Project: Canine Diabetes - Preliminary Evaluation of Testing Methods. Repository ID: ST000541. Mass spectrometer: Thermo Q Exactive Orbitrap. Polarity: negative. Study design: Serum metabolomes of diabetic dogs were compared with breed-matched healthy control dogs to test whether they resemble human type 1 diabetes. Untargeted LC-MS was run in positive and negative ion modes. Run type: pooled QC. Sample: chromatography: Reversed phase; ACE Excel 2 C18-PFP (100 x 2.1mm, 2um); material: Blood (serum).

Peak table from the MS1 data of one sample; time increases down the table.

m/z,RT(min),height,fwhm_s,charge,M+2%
89.0237,6.29,1.4e5,22,1,-
146.9466,6.30,1.2e5,301,-,-
89.0754,6.33,4.3e4,1,-,-
89.0238,6.34,1.4e5,5,-,-
136.9323,6.40,3.8e4,107,-,-
88.9653,6.41,1.2e5,9,-,-
89.0750,6.42,2.9e4,2,-,-
78.9585,6.44,3.1e4,26,-,-
99.0197,6.48,1.4e5,21,-,-
171.0411,6.48,9.2e4,67,-,-
96.0088,6.48,8.9e4,66,-,-
74.0242,6.48,2.9e4,64,-,-
92.0250,6.49,2.0e5,3,-,-
157.0254,6.49,1.1e5,71,1,-
169.0254,6.49,9.2e4,57,-,-
242.0418,6.51,4.0e4,53,-,-
102.0194,6.53,1.0e5,83,-,-
86.0243,6.53,5.8e4,71,-,-
92.0250,6.54,2.1e5,15,-,-
97.0404,6.55,6.2e4,26,-,-
98.0245,6.58,2.0e5,87,-,-
89.0750,6.58,4.1e4,3,-,-
183.0409,6.58,3.0e4,55,-,-
114.0196,6.58,1.9e5,79,-,-
159.0410,6.58,3.6e4,51,-,-
153.0305,6.59,7.9e4,70,-,-
88.8991,6.59,3.2e4,3,-,-
145.0255,6.64,3.8e4,64,-,-
89.0238,6.67,1.5e5,19,-,-
92.0066,6.68,2.3e5,9,-,-
199.9812,6.70,4.8e4,81,-,-
264.0909,6.70,8.3e4,2,1,-
90.9797,6.71,3.6e4,11,-,-
112.0151,6.71,3.1e4,63,-,-
137.0356,6.75,9.5e4,83,-,-
226.0469,6.75,3.3e4,60,-,-
92.0250,6.76,1.9e5,19,-,-
84.9903,6.76,1.5e5,45,-,-
129.0306,6.80,8.5e4,84,-,-
89.0239,6.88,1.5e5,12,-,-
126.0197,6.88,6.5e4,73,-,-
128.0354,6.88,5.5e4,103,-,-
129.0557,6.88,3.3e4,58,-,-
125.0357,6.88,1.8e5,91,1,-
111.0199,6.88,1.4e5,61,-,-
123.0201,6.88,1.2e5,78,1,-
127.0513,6.88,9.6e4,83,-,-
261.0048,6.88,6.5e4,2,-,-
304.9947,6.88,5.1e4,2,-,-
117.0557,6.88,3.6e4,8,-,-
242.0262,6.88,3.1e4,2,-,-
120.0204,6.88,2.9e4,44,-,-
99.0197,6.89,1.6e5,31,-,-
178.9772,6.89,9.6e4,73,-,-
206.9725,6.89,4.2e4,83,-,-
283.0129,6.89,3.9e4,2,-,-
156.0415,6.89,3.9e4,60,-,-
152.9861,6.89,3.7e4,4,-,-
199.0068,6.89,3.5e4,28,-,-
117.0015,6.89,2.9e4,2,-,-
113.0355,6.89,1.8e5,74,-,-
127.0150,6.89,1.2e5,301,-,-
97.0404,6.89,7.1e4,68,-,-
155.9914,6.89,6.6e4,98,-,-
100.0401,6.89,4.0e4,27,-,-
143.0461,6.90,5.9e4,90,-,-
198.0519,6.90,3.5e4,54,-,-
82.0293,6.93,3.3e4,75,-,-
89.0239,6.94,1.5e5,7,-,-
92.9277,6.95,4.5e4,47,-,-
91.0296,6.95,3.2e4,37,-,-
90.9801,6.96,3.7e4,11,-,-
110.0246,6.98,6.3e4,95,-,-
95.0247,6.98,6.3e4,43,-,-
84.0279,7.01,4.4e4,44,-,-
145.0507,7.04,2.1e5,19,1,-
210.0521,7.04,3.4e4,60,-,-
90.9802,7.07,3.8e4,7,-,-
91.0295,7.09,3.3e4,2,-,-
185.0456,7.11,3.5e4,2,-,-
141.0556,7.11,3.0e4,2,-,-
89.0239,7.12,1.5e5,11,-,-
92.0250,7.13,1.8e5,14,-,-
93.0073,7.13,9.9e4,39,-,-
135.0201,7.13,3.6e4,97,-,-
107.0249,7.14,1.2e5,89,-,-
96.0088,7.19,7.4e4,9,-,-
90.9804,7.20,3.7e4,3,-,-
91.0295,7.20,2.9e4,8,-,-
88.9656,7.24,4.0e4,6,-,-
96.9598,7.25,6.9e4,4,-,-
90.9803,7.26,3.8e4,6,-,-
95.0247,7.27,6.5e4,13,-,-
407.0263,7.27,1.1e5,2,1,-
353.0077,7.27,1.0e5,2,1,38
379.0014,7.27,1.0e5,2,1,-
191.0197,7.27,9.2e4,2,-,-
170.8333,7.27,6.8e4,2,-,-
168.8362,7.27,3.8e4,2,-,-
446.9893,7.27,3.7e4,2,-,-
348.9680,7.27,3.0e4,2,-,-
385.0189,7.27,7.0e4,2,1,-
89.0240,7.29,1.4e5,7,-,-
495.0622,7.30,7.4e4,5,-,-
182.9211,7.30,2.9e4,19,-,-
180.9234,7.30,3.6e4,18,-,-
136.8629,7.30,2.3e5,17,-,-
125.8999,7.32,8.6e4,8,-,-
114.9362,7.32,4.6e4,10,-,-
123.9021,7.32,1.3e5,17,-,-
150.0309,7.34,4.3e4,62,-,-
90.9807,7.34,4.6e4,9,-,-
407.0261,7.35,1.8e5,2,1,-
173.0091,7.35,1.6e5,2,1,-
353.0077,7.35,1.6e5,2,1,40
385.0184,7.35,1.4e5,2,1,-
613.0877,7.35,1.2e5,1,1,-
191.0197,7.35,1.1e5,2,-,-
446.9895,7.35,9.7e4,2,1,-
158.8467,7.35,8.4e4,2,-,-
124.0516,7.35,8.3e4,86,-,-
180.0414,7.35,6.5e4,67,-,-
339.0387,7.35,6.2e4,2,-,-
168.0414,7.35,4.7e4,66,-,-
119.0251,7.35,4.5e4,92,-,-
194.0569,7.35,4.0e4,36,-,-
427.0008,7.35,3.7e4,2,-,-
425.0070,7.35,3.6e4,2,-,-
139.0513,7.35,3.6e4,53,-,-
374.9898,7.35,3.6e4,2,-,-
170.0571,7.35,3.5e4,46,-,-
629.0538,7.35,3.3e4,1,-,-
176.0464,7.35,3.1e4,9,-,-
368.9730,7.35,3.0e4,2,-,-
87.0049,7.35,2.9e4,1,-,-
170.8709,7.35,9.3e4,4,-,-
170.8333,7.35,8.8e4,2,-,-
348.9682,7.35,6.2e4,2,-,-
172.8306,7.35,5.8e4,2,-,-
339.0139,7.35,3.8e4,2,-,-
172.8678,7.36,5.6e4,4,-,-
168.8362,7.36,5.2e4,3,-,-
126.8810,7.36,4.1e4,6,-,-
128.8781,7.36,3.3e4,3,-,-
122.0361,7.37,1.8e5,73,-,-
99.0197,7.37,1.1e5,27,-,-
96.0088,7.37,6.9e4,10,-,-
110.0359,7.37,5.9e4,102,-,-
126.0309,7.37,5.7e4,80,-,-
121.0408,7.37,4.9e4,54,-,-
124.0278,7.37,3.7e4,72,-,-
98.0245,7.37,1.6e5,18,1,-
136.0516,7.37,1.1e5,83,-,-
108.0202,7.37,8.7e4,88,-,-
140.0466,7.37,8.6e4,63,-,-
134.0361,7.37,7.0e4,78,-,-
91.0296,7.37,3.5e4,17,-,-
99.0085,7.38,3.1e4,150,-,-
84.0280,7.38,4.1e4,53,-,-
88.9651,7.38,3.5e4,5,-,-
92.0250,7.39,1.5e5,16,-,-
96.9599,7.39,7.1e4,23,-,-
217.0127,7.39,3.6e4,2,-,-
89.0240,7.40,1.5e5,2,-,-
226.9274,7.41,3.7e4,69,-,-
88.9657,7.43,3.0e4,5,-,-
136.9098,7.45,3.4e4,79,-,-
95.0247,7.46,5.3e4,4,-,-
154.8985,7.46,4.7e4,43,-,-
164.9569,7.48,1.0e5,132,-,-
304.9139,7.49,1.0e5,70,-,-
90.9814,7.49,3.3e4,2,-,-
372.9012,7.49,3.0e4,52,-,-
258.9151,7.52,5.4e4,53,-,-
320.8860,7.53,4.3e4,50,-,-
180.8996,7.54,8.2e4,67,-,-
182.8964,7.55,2.9e4,68,-,-
310.9310,7.56,8.3e4,56,-,-
232.9146,7.56,7.4e4,44,-,-
91.0295,7.59,3.1e4,15,-,-
102.9489,7.59,3.8e4,66,-,-
170.9444,7.61,6.6e4,16,-,-
248.9603,7.61,1.2e5,37,-,-
197.9631,7.61,6.6e4,10,-,-
154.0622,7.62,4.3e4,40,-,-
97.0040,7.63,2.1e5,3,-,-
145.0509,7.63,1.5e5,3,-,-
96.0088,7.63,7.0e4,9,-,-
291.0788,7.63,4.8e4,2,-,-
304.0784,7.63,3.5e4,2,-,-
334.0441,7.63,3.4e4,3,-,-
331.9737,7.63,3.0e4,3,-,-
133.0143,7.63,1.5e5,2,-,-
132.9950,7.63,7.8e4,2,-,-
91.0261,7.63,4.3e4,42,-,-
161.0464,7.63,3.9e4,5,-,-
215.0016,7.63,3.9e4,3,-,-
228.0825,7.63,3.6e4,2,-,-
503.1067,7.63,3.5e4,2,1,42
199.0071,7.63,3.4e4,2,-,-
